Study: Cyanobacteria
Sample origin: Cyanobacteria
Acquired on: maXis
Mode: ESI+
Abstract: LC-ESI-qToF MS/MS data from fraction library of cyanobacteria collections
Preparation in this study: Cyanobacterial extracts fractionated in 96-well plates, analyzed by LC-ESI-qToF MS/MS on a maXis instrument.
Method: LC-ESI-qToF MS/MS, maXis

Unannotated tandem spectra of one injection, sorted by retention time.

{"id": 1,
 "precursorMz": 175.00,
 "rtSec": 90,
 "ms2": [[86.56, 8], [90.48, 31], [90.98, 13], [91.48, 7], [97.99, 44], [98.50, 12], [98.99, 7], [99.49, 26], [107.00, 56], [108.49, 28], [116.00, 100], [116.50, 10], [117.00, 17], [117.50, 10], [118.00, 10], [125.01, 12], [137.00, 16], [137.51, 7], [138.00, 7], [138.50, 9], [138.95, 10], [140.96, 9], [146.01, 60], [147.00, 11], [156.96, 8], [172.97, 8], [173.08, 8], [174.97, 11]]}

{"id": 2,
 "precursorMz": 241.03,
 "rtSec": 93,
 "ms2": [[48.33, 5], [53.51, 5], [70.37, 5], [74.50, 5], [117.76, 5], [127.07, 6], [131.08, 5], [140.54, 5], [154.94, 4], [162.71, 5], [162.97, 100], [163.05, 5], [163.98, 6], [164.97, 5], [165.03, 5], [166.58, 6], [179.97, 7], [180.98, 28], [182.98, 6], [188.96, 5], [192.88, 4], [193.93, 5], [197.02, 8], [199.00, 11], [211.14, 5], [217.93, 4], [218.93, 5], [241.10, 5]]}

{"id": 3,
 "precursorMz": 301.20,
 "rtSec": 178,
 "ms2": [[48.85, 4], [74.85, 3], [140.14, 3], [145.05, 4], [146.30, 4], [147.11, 3], [157.12, 4], [158.79, 3], [162.97, 6], [175.56, 4], [180.97, 4], [205.28, 4], [211.15, 4], [212.02, 4], [229.31, 4], [230.12, 4], [233.60, 4], [242.62, 5], [247.39, 4], [252.04, 4], [253.63, 4], [256.91, 4], [261.63, 4], [262.14, 7], [262.79, 5], [263.17, 3], [276.94, 4], [301.15, 100]]}

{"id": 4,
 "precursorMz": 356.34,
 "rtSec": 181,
 "ms2": [[61.77, 8], [84.83, 10], [123.11, 8], [139.11, 7], [149.13, 7], [156.01, 8], [162.98, 8], [163.07, 6], [171.12, 8], [177.09, 7], [192.10, 7], [204.11, 7], [206.12, 7], [230.30, 8], [236.99, 9], [252.21, 9], [252.64, 7], [276.99, 7], [299.58, 8], [307.11, 11], [308.67, 8], [312.84, 8], [323.23, 9], [325.04, 9], [354.10, 8], [356.12, 7], [356.19, 8], [356.28, 100]]}

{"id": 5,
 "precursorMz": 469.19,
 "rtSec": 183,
 "ms2": [[84.04, 3], [113.78, 3], [141.08, 3], [149.02, 3], [207.11, 3], [227.14, 4], [229.16, 3], [237.07, 3], [249.13, 3], [320.25, 5], [337.25, 9], [337.96, 3], [412.28, 17], [413.29, 7], [415.29, 3], [427.06, 4], [430.29, 8], [431.21, 3], [431.29, 10], [432.30, 4], [445.07, 3], [448.30, 3], [449.31, 6], [461.77, 3], [466.10, 3], [466.31, 3], [467.26, 3], [469.11, 100]]}

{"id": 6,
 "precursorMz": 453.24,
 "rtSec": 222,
 "ms2": [[247.87, 4], [261.89, 5], [273.87, 4], [284.88, 4], [295.17, 5], [313.88, 4], [320.91, 6], [323.82, 4], [344.04, 6], [353.16, 4], [364.17, 5], [365.86, 4], [377.90, 4], [378.05, 5], [378.93, 6], [383.14, 4], [385.22, 4], [385.65, 5], [390.86, 4], [393.74, 4], [395.17, 4], [414.27, 4], [420.56, 4], [450.23, 12], [450.89, 5], [451.22, 6], [451.25, 6], [453.16, 100]]}

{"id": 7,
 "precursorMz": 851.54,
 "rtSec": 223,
 "ms2": [[158.96, 6], [276.54, 6], [334.88, 6], [383.13, 5], [411.10, 6], [428.17, 6], [437.04, 5], [437.19, 100], [438.19, 20], [438.27, 6], [439.20, 16], [450.23, 7], [453.57, 6], [465.13, 5], [494.17, 6], [536.82, 5], [667.05, 7], [699.70, 6], [703.68, 8], [720.30, 6], [721.81, 6], [724.41, 6], [735.18, 5], [753.68, 7], [767.02, 5], [773.62, 5], [791.19, 7], [837.66, 6]]}

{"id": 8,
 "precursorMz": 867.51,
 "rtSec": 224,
 "ms2": [[168.12, 5], [224.88, 8], [225.11, 8], [298.13, 5], [311.23, 5], [330.88, 5], [373.16, 7], [437.19, 10], [438.19, 6], [448.21, 10], [450.23, 4], [453.17, 100], [454.17, 16], [455.16, 29], [455.27, 7], [467.22, 8], [538.88, 5], [573.24, 7], [614.22, 7], [626.73, 7], [645.01, 6], [652.69, 6], [682.80, 5], [733.67, 6], [755.63, 6], [784.17, 8], [847.74, 5], [867.37, 6]]}

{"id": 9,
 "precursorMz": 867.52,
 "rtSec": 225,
 "ms2": [[437.19, 13], [450.22, 6], [453.17, 100], [454.17, 33], [455.17, 19], [456.19, 6]]}

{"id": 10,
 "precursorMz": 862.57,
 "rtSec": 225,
 "ms2": [[296.86, 4], [317.20, 5], [346.97, 6], [348.98, 5], [352.14, 6], [388.88, 5], [437.20, 14], [438.20, 5], [448.22, 45], [449.23, 19], [450.22, 10], [450.97, 4], [451.24, 8], [452.26, 5], [452.42, 5], [453.17, 100], [454.17, 18], [540.77, 4], [564.93, 4], [667.60, 4], [706.81, 4], [738.15, 5], [739.97, 6], [740.75, 4], [763.00, 4], [764.39, 6], [783.15, 6], [783.71, 6]]}

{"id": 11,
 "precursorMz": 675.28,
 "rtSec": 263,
 "ms2": [[120.02, 5], [163.04, 5], [184.04, 5], [207.06, 14], [211.09, 6], [317.21, 5], [324.17, 5], [342.88, 5], [382.23, 5], [390.83, 5], [402.54, 5], [417.24, 6], [458.75, 7], [465.21, 5], [471.77, 5], [490.86, 5], [502.80, 5], [510.31, 5], [534.79, 5], [535.33, 5], [556.76, 6], [563.84, 6], [565.76, 7], [570.77, 5], [621.14, 6], [661.59, 6], [675.05, 6], [675.17, 100]]}

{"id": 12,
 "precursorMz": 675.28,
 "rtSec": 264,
 "ms2": [[57.63, 5], [113.78, 5], [117.11, 5], [135.05, 5], [207.06, 19], [227.96, 5], [343.13, 5], [376.84, 6], [383.08, 6], [429.12, 6], [431.81, 6], [441.29, 6], [446.24, 5], [456.32, 5], [472.91, 5], [483.81, 7], [542.61, 6], [548.73, 5], [557.79, 6], [577.73, 5], [607.76, 5], [608.35, 5], [612.72, 5], [633.13, 5], [645.43, 5], [655.04, 5], [675.17, 100], [675.27, 5]]}

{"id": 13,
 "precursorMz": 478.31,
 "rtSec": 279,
 "ms2": [[48.63, 7], [140.96, 7], [152.95, 6], [174.02, 7], [193.98, 7], [218.96, 7], [251.18, 6], [255.09, 6], [270.88, 9], [281.35, 7], [320.61, 8], [334.14, 7], [335.12, 7], [350.35, 6], [377.42, 6], [379.85, 7], [380.20, 8], [382.90, 6], [389.19, 7], [413.27, 6], [416.85, 7], [418.26, 6], [431.66, 6], [454.07, 8], [456.97, 7], [475.16, 7], [476.45, 7], [478.23, 100]]}

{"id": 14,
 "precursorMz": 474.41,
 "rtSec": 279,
 "ms2": [[149.02, 89], [208.96, 93], [270.98, 100], [351.14, 71], [376.85, 71], [380.48, 88], [386.89, 86], [405.15, 66], [425.23, 68], [428.88, 70], [436.89, 70], [471.21, 70], [472.27, 80]]}

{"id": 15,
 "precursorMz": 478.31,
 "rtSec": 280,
 "ms2": [[107.09, 1], [165.07, 2], [182.08, 2], [207.06, 1], [228.47, 2], [253.02, 1], [254.96, 2], [273.14, 1], [279.20, 2], [284.27, 1], [291.37, 2], [293.13, 1], [344.97, 1], [348.88, 2], [351.89, 2], [368.88, 2], [386.22, 2], [388.37, 1], [396.16, 2], [401.90, 2], [404.87, 3], [422.19, 1], [433.49, 2], [435.11, 2], [447.33, 2], [478.06, 2], [478.23, 100], [478.33, 2]]}

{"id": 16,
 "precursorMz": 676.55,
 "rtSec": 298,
 "ms2": [[229.04, 5], [309.19, 5], [347.22, 5], [358.84, 5], [423.84, 6], [427.26, 5], [455.04, 5], [466.91, 5], [478.22, 5], [484.81, 5], [494.76, 5], [509.81, 6], [523.87, 6], [530.71, 5], [536.74, 6], [540.77, 6], [547.94, 5], [549.28, 5], [552.79, 5], [552.87, 5], [580.74, 5], [600.67, 5], [605.80, 5], [609.68, 5], [635.18, 5], [672.38, 6], [674.42, 6], [676.44, 100]]}

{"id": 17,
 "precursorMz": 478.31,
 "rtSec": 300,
 "ms2": [[162.94, 6], [200.13, 5], [226.96, 6], [250.18, 10], [273.61, 7], [288.92, 6], [290.94, 7], [294.33, 6], [314.54, 7], [344.89, 6], [346.69, 6], [347.21, 6], [348.95, 7], [379.02, 6], [381.88, 8], [386.46, 9], [392.78, 6], [393.84, 6], [401.03, 6], [402.70, 7], [410.18, 7], [414.87, 7], [418.92, 6], [426.10, 7], [429.91, 8], [445.80, 6], [476.34, 12], [478.23, 100]]}

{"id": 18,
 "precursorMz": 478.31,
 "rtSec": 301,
 "ms2": [[95.90, 6], [215.06, 7], [233.42, 8], [235.94, 6], [250.17, 10], [251.17, 8], [251.18, 7], [305.38, 5], [325.92, 5], [334.16, 5], [337.19, 5], [363.26, 7], [363.29, 7], [364.27, 4], [378.88, 7], [384.92, 8], [394.83, 9], [402.39, 8], [412.24, 6], [413.55, 7], [421.65, 5], [425.49, 7], [435.15, 6], [455.18, 6], [467.67, 7], [476.34, 8], [478.15, 5], [478.23, 100]]}

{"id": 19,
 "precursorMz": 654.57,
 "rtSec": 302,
 "ms2": [[45.45, 7], [157.70, 7], [161.40, 6], [190.15, 6], [212.00, 6], [222.19, 18], [223.18, 12], [250.01, 8], [250.18, 100], [250.22, 8], [251.01, 7], [251.18, 31], [252.19, 6], [253.20, 7], [268.94, 6], [271.18, 6], [274.95, 7], [294.07, 7], [362.97, 7], [363.14, 6], [363.26, 52], [364.27, 20], [365.26, 15], [399.32, 7], [476.35, 70], [477.35, 9], [492.82, 6], [541.59, 6]]}

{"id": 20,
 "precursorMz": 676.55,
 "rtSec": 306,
 "ms2": [[218.11, 1], [248.17, 2], [286.16, 2], [303.20, 2], [306.17, 1], [323.99, 2], [333.42, 2], [346.69, 2], [348.21, 2], [355.18, 1], [385.23, 2], [404.29, 1], [427.27, 4], [428.29, 2], [470.36, 2], [523.79, 2], [542.46, 2], [560.25, 2], [569.27, 1], [582.64, 2], [582.87, 1], [590.70, 2], [630.88, 2], [662.66, 2], [673.42, 1], [673.93, 1], [676.44, 100], [676.93, 2]]}

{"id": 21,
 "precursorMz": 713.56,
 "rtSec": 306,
 "ms2": [[108.23, 6], [109.36, 5], [135.05, 6], [149.75, 6], [196.13, 6], [199.09, 5], [242.63, 7], [263.13, 5], [387.21, 6], [429.74, 5], [463.96, 7], [494.83, 8], [559.60, 6], [564.75, 7], [571.78, 6], [607.72, 5], [676.48, 5], [711.92, 5], [713.31, 5], [713.45, 100], [713.52, 7]]}

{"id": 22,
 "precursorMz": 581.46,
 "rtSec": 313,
 "ms2": [[118.86, 7], [176.47, 4], [199.09, 4], [206.11, 4], [257.13, 4], [347.17, 4], [357.99, 4], [371.17, 4], [375.19, 11], [406.98, 4], [446.83, 5], [452.25, 4], [454.74, 7], [457.81, 4], [463.31, 5], [464.85, 5], [472.96, 4], [477.87, 6], [487.81, 4], [499.34, 5], [507.82, 5], [519.74, 4], [524.65, 4], [528.82, 4], [538.76, 5], [554.47, 4], [581.21, 4], [581.36, 100]]}

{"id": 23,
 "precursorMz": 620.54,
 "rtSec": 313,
 "ms2": [[121.07, 77], [147.11, 75], [165.69, 58], [166.10, 52], [220.93, 58], [220.99, 57], [226.95, 64], [230.11, 64], [246.11, 52], [277.21, 41], [278.22, 59], [288.98, 62], [376.85, 64], [408.85, 52], [414.97, 54], [441.29, 57], [443.29, 70], [448.83, 61], [457.81, 58], [466.29, 57], [472.30, 52], [472.83, 64], [558.66, 54], [603.39, 55], [607.31, 51], [620.43, 100], [620.68, 57]]}

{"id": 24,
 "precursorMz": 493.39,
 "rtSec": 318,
 "ms2": [[90.98, 4], [127.03, 6], [179.33, 6], [226.95, 5], [284.16, 5], [288.92, 5], [310.86, 4], [337.20, 5], [340.10, 4], [350.72, 5], [364.83, 5], [366.90, 5], [370.85, 4], [378.89, 4], [387.90, 6], [389.88, 6], [409.49, 6], [413.25, 5], [413.28, 4], [414.20, 4], [425.28, 5], [449.21, 4], [450.90, 5], [451.18, 5], [455.99, 5], [480.02, 5], [493.21, 6], [493.31, 100]]}

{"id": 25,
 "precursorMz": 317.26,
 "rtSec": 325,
 "ms2": [[124.26, 6], [162.97, 6], [170.01, 6], [176.57, 10], [185.97, 8], [188.92, 6], [203.92, 6], [204.04, 7], [207.14, 6], [213.12, 6], [232.85, 9], [239.11, 7], [240.98, 7], [244.98, 7], [248.62, 7], [263.05, 6], [268.44, 6], [268.75, 9], [273.22, 7], [278.92, 8], [282.46, 7], [284.61, 7], [295.48, 6], [314.23, 7], [315.22, 15], [317.21, 100], [317.27, 8], [317.34, 6]]}

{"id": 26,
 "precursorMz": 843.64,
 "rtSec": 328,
 "ms2": [[398.06, 7], [412.27, 6], [447.21, 6], [569.33, 23], [593.31, 6], [613.68, 7], [618.76, 6], [648.76, 6], [653.16, 6], [682.66, 6], [695.39, 6], [697.72, 6], [706.96, 6], [712.40, 10], [715.40, 6], [724.18, 6], [730.42, 29], [731.42, 15], [731.82, 6], [734.66, 6], [735.81, 8], [743.44, 6], [744.45, 6], [744.65, 6], [749.31, 6], [760.76, 8], [782.03, 6], [843.50, 100]]}

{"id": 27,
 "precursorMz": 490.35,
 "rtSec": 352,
 "ms2": [[135.05, 2], [210.46, 2], [220.93, 3], [247.11, 3], [261.17, 3], [274.21, 3], [282.92, 4], [287.98, 3], [288.92, 8], [310.91, 4], [331.98, 3], [363.46, 3], [375.81, 3], [384.16, 3], [387.10, 3], [388.47, 3], [401.53, 3], [404.56, 3], [415.90, 3], [417.52, 3], [428.83, 3], [441.03, 2], [444.84, 3], [452.16, 3], [456.99, 3], [461.17, 4], [474.88, 3], [490.27, 100]]}

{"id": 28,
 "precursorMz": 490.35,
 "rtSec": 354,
 "ms2": [[128.07, 3], [149.34, 4], [218.91, 4], [259.17, 3], [288.93, 3], [313.06, 3], [315.08, 3], [320.15, 3], [350.89, 3], [352.82, 4], [353.36, 4], [373.29, 4], [397.34, 4], [402.18, 3], [409.11, 4], [411.58, 3], [436.05, 3], [442.19, 3], [447.25, 3], [447.86, 3], [453.24, 3], [455.30, 3], [459.89, 4], [472.26, 3], [488.30, 3], [490.21, 3], [490.27, 100], [490.44, 3]]}

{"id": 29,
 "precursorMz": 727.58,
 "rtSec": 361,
 "ms2": [[85.90, 5], [132.98, 5], [158.96, 5], [169.94, 7], [175.04, 5], [215.14, 5], [264.94, 7], [315.17, 7], [365.14, 6], [437.17, 5], [491.76, 5], [545.15, 5], [549.71, 7], [589.47, 5], [598.22, 7], [614.68, 5], [617.93, 5], [632.60, 5], [632.73, 5], [638.82, 5], [640.20, 6], [646.19, 6], [664.75, 5], [682.40, 5], [702.39, 5], [711.42, 7], [724.68, 5], [727.46, 100]]}

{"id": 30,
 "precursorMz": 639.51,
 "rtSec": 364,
 "ms2": [[47.37, 6], [82.39, 6], [113.45, 6], [199.09, 5], [315.19, 6], [328.36, 5], [376.20, 5], [410.84, 5], [482.80, 5], [482.99, 5], [513.26, 5], [528.83, 5], [547.73, 6], [576.25, 6], [636.50, 5], [639.41, 100], [639.90, 4]]}

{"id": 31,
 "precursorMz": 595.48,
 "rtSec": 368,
 "ms2": [[149.09, 3], [173.14, 3], [200.02, 3], [201.10, 3], [213.11, 2], [265.16, 2], [268.95, 3], [302.14, 4], [303.14, 3], [329.19, 2], [331.23, 3], [332.17, 2], [376.19, 3], [400.76, 3], [400.84, 3], [437.19, 3], [453.86, 3], [462.88, 3], [470.50, 3], [471.80, 3], [483.36, 3], [510.27, 2], [519.41, 2], [574.75, 3], [591.83, 3], [592.93, 3], [595.38, 100], [595.84, 3]]}

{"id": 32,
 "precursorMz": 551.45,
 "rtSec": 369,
 "ms2": [[188.06, 7], [246.12, 6], [287.15, 7], [288.16, 9], [323.13, 7], [337.88, 9], [382.88, 7], [425.21, 5], [426.80, 10], [439.87, 6], [441.30, 7], [456.84, 6], [465.25, 6], [466.25, 8], [474.75, 6], [485.81, 6], [551.35, 100], [551.50, 6]]}

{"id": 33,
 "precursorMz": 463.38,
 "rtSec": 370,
 "ms2": [[156.08, 6], [186.92, 5], [214.92, 5], [244.13, 5], [257.97, 7], [283.01, 5], [296.86, 7], [304.25, 5], [309.12, 7], [337.15, 6], [365.18, 6], [376.89, 5], [401.16, 5], [412.14, 6], [412.82, 6], [419.05, 7], [419.24, 7], [424.18, 6], [433.57, 6], [463.30, 100], [463.38, 4]]}

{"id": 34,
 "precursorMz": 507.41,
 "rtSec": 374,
 "ms2": [[142.06, 4], [155.07, 4], [192.10, 3], [220.62, 3], [259.12, 4], [266.21, 4], [287.15, 4], [288.93, 4], [293.06, 3], [295.20, 3], [310.90, 3], [377.86, 3], [382.90, 5], [391.43, 4], [399.91, 4], [400.87, 4], [406.41, 4], [415.85, 4], [417.88, 3], [420.51, 3], [421.22, 8], [436.17, 3], [441.98, 4], [450.34, 4], [454.21, 4], [467.80, 5], [500.80, 3], [507.33, 100]]}

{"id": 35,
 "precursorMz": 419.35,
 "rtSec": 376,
 "ms2": [[127.15, 4], [133.01, 4], [178.04, 4], [187.08, 4], [216.91, 4], [220.94, 10], [250.47, 4], [287.29, 4], [287.93, 4], [293.14, 4], [308.90, 5], [333.16, 6], [337.10, 6], [337.23, 4], [337.96, 4], [343.84, 4], [352.71, 5], [357.94, 5], [360.19, 4], [371.72, 4], [373.91, 4], [374.88, 4], [381.16, 5], [381.72, 4], [416.37, 5], [417.22, 4], [419.18, 5], [419.27, 100]]}

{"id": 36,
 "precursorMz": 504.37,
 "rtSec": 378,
 "ms2": [[164.12, 5], [171.06, 5], [199.10, 4], [200.10, 5], [207.09, 4], [229.11, 5], [244.10, 4], [247.21, 4], [274.97, 5], [298.95, 5], [336.93, 4], [348.78, 4], [357.87, 5], [359.91, 4], [361.00, 5], [368.90, 5], [373.78, 5], [421.23, 4], [430.87, 4], [453.02, 5], [458.84, 4], [465.46, 4], [475.65, 4], [488.90, 4], [501.25, 5], [501.33, 4], [504.28, 100], [504.38, 4]]}

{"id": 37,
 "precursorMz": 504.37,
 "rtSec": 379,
 "ms2": [[109.56, 2], [121.06, 1], [142.05, 1], [153.94, 1], [159.08, 2], [174.03, 2], [190.05, 2], [207.04, 1], [243.12, 1], [262.13, 2], [272.13, 1], [291.84, 2], [341.23, 1], [384.02, 2], [389.06, 2], [392.82, 2], [415.19, 2], [425.32, 2], [434.20, 2], [451.01, 1], [468.30, 2], [483.04, 2], [485.34, 2], [486.36, 2], [504.19, 2], [504.28, 100], [504.35, 2], [504.64, 2]]}

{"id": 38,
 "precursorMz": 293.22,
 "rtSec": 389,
 "ms2": [[67.33, 7], [69.04, 6], [76.31, 6], [116.05, 6], [124.42, 6], [160.13, 7], [172.11, 29], [173.12, 6], [175.15, 8], [197.03, 6], [201.51, 7], [216.04, 6], [216.13, 6], [225.38, 8], [240.89, 7], [248.09, 6], [248.90, 6], [249.63, 7], [250.88, 9], [270.92, 6], [275.34, 6], [275.99, 6], [278.08, 6], [291.15, 11], [291.19, 12], [293.12, 7], [293.17, 100], [293.24, 7]]}

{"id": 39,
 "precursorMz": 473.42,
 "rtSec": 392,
 "ms2": [[167.82, 11], [179.80, 6], [205.08, 6], [207.67, 10], [224.91, 6], [272.86, 7], [290.17, 6], [303.80, 6], [318.83, 10], [320.85, 7], [336.10, 8], [346.13, 6], [360.89, 10], [371.20, 7], [392.87, 6], [404.88, 6], [406.56, 6], [410.87, 7], [412.16, 6], [428.51, 7], [433.14, 7], [439.31, 6], [466.39, 8], [468.50, 9], [473.35, 100], [473.46, 7]]}

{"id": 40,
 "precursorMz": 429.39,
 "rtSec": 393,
 "ms2": [[89.25, 6], [111.11, 7], [122.83, 9], [125.01, 7], [137.09, 8], [146.94, 6], [163.15, 6], [193.08, 5], [199.15, 6], [226.73, 7], [226.95, 13], [245.12, 7], [259.17, 6], [274.89, 7], [286.65, 7], [290.92, 7], [317.21, 7], [379.92, 7], [380.29, 8], [380.50, 10], [380.90, 5], [385.18, 6], [387.65, 6], [396.40, 6], [408.84, 6], [426.77, 8], [429.08, 6], [429.32, 100]]}

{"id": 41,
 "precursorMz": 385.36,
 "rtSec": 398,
 "ms2": [[107.96, 3], [138.39, 4], [146.93, 3], [167.52, 3], [181.06, 4], [196.48, 4], [213.11, 3], [257.60, 3], [271.30, 3], [276.15, 3], [284.42, 3], [287.89, 3], [310.15, 5], [317.16, 4], [321.41, 4], [325.58, 4], [332.87, 5], [341.60, 4], [346.91, 3], [352.03, 3], [360.89, 3], [370.60, 5], [383.17, 4], [383.84, 5], [385.20, 6], [385.29, 100], [385.37, 3], [385.41, 3]]}

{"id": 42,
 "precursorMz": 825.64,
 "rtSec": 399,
 "ms2": [[188.92, 10], [211.89, 8], [226.94, 16], [300.77, 8], [327.22, 8], [430.91, 10], [497.29, 8], [579.35, 9], [587.69, 8], [604.77, 8], [629.72, 8], [630.06, 10], [647.77, 8], [682.73, 8], [745.69, 9], [773.62, 8], [825.41, 8], [825.50, 100], [825.60, 5], [825.97, 8]]}

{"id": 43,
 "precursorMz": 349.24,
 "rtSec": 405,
 "ms2": [[61.62, 8], [119.08, 11], [124.81, 8], [149.13, 9], [158.96, 9], [166.20, 8], [171.12, 11], [208.17, 7], [213.93, 7], [236.89, 8], [240.13, 9], [249.10, 8], [269.19, 8], [270.31, 7], [273.30, 10], [278.86, 9], [280.89, 8], [288.90, 7], [302.94, 14], [306.33, 12], [320.90, 8], [331.86, 8], [332.89, 10], [333.29, 8], [347.18, 6], [347.28, 7], [349.18, 100]]}

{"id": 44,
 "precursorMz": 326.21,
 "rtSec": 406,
 "ms2": [[99.14, 3], [112.55, 4], [119.08, 4], [121.06, 3], [139.14, 3], [145.10, 3], [211.22, 5], [232.92, 3], [243.93, 3], [244.88, 3], [246.88, 3], [247.10, 3], [249.29, 4], [254.37, 3], [258.51, 3], [264.12, 4], [264.90, 3], [281.91, 4], [282.05, 3], [283.16, 3], [284.60, 3], [286.31, 8], [300.92, 3], [308.88, 3], [311.90, 4], [323.19, 4], [326.16, 100], [326.38, 8]]}

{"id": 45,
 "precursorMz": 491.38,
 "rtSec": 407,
 "ms2": [[108.97, 5], [125.02, 4], [169.04, 8], [220.93, 4], [224.85, 4], [227.14, 5], [237.53, 6], [241.10, 4], [288.93, 4], [350.85, 4], [353.26, 4], [356.91, 4], [368.14, 4], [371.66, 5], [373.70, 6], [374.85, 6], [379.15, 6], [379.17, 4], [380.68, 5], [383.16, 5], [383.89, 5], [387.17, 4], [393.84, 4], [442.21, 4], [443.84, 5], [489.42, 4], [491.13, 5], [491.30, 100]]}

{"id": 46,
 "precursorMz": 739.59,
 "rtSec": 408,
 "ms2": [[172.12, 5], [212.96, 2], [226.95, 2], [255.21, 2], [288.15, 5], [309.22, 2], [310.28, 2], [310.89, 2], [363.20, 2], [366.09, 8], [368.09, 7], [379.22, 2], [415.25, 2], [474.31, 2], [529.34, 2], [612.26, 2], [612.36, 4], [613.36, 2], [614.35, 2], [618.86, 2], [626.37, 30], [627.38, 8], [628.38, 5], [633.21, 2], [691.02, 2], [725.28, 2], [739.46, 100], [739.61, 2]]}

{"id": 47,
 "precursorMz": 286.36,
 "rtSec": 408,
 "ms2": [[89.06, 9], [135.00, 6], [140.96, 6], [146.11, 6], [151.86, 6], [188.10, 9], [190.93, 7], [209.19, 8], [218.47, 7], [220.93, 7], [229.96, 9], [275.08, 6], [284.23, 6], [284.29, 13], [286.01, 7], [286.31, 100]]}

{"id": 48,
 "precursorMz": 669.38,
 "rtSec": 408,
 "ms2": [[115.07, 5], [116.05, 11], [119.01, 5], [143.88, 5], [161.00, 5], [172.11, 46], [172.21, 5], [173.11, 9], [174.11, 5], [186.20, 7], [200.05, 6], [268.02, 9], [283.26, 7], [286.03, 6], [294.18, 6], [296.03, 6], [310.67, 6], [326.17, 5], [364.17, 6], [365.15, 5], [366.10, 100], [367.10, 31], [368.09, 45], [369.10, 9], [425.29, 5], [446.75, 5], [484.81, 8], [646.96, 6]]}

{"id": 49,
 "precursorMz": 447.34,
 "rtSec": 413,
 "ms2": [[75.04, 6], [220.93, 7], [221.16, 9], [226.95, 9], [243.15, 7], [315.15, 6], [332.18, 8], [343.52, 6], [349.18, 10], [350.18, 6], [366.10, 5], [370.43, 10], [376.20, 7], [394.40, 8], [402.97, 7], [413.54, 7], [427.71, 10], [444.33, 11], [447.27, 100]]}

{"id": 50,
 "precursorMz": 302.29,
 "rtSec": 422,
 "ms2": [[93.71, 6], [109.26, 7], [172.11, 11], [177.10, 5], [191.10, 5], [192.04, 5], [200.47, 6], [214.57, 5], [227.89, 4], [236.97, 7], [241.45, 6], [249.98, 4], [251.38, 6], [256.93, 7], [256.96, 4], [259.28, 4], [279.82, 7], [281.12, 5], [283.67, 6], [286.91, 4], [293.18, 6], [294.90, 6], [300.23, 5], [302.13, 3], [302.21, 3], [302.24, 100]]}

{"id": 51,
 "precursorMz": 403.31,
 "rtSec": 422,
 "ms2": [[160.96, 9], [254.92, 7], [267.99, 6], [297.23, 6], [303.25, 9], [321.21, 7], [344.21, 8], [349.64, 8], [351.38, 8], [381.13, 8], [382.52, 9], [382.67, 6], [384.89, 7], [401.26, 6], [402.96, 6], [403.24, 100], [403.38, 8], [403.42, 7]]}
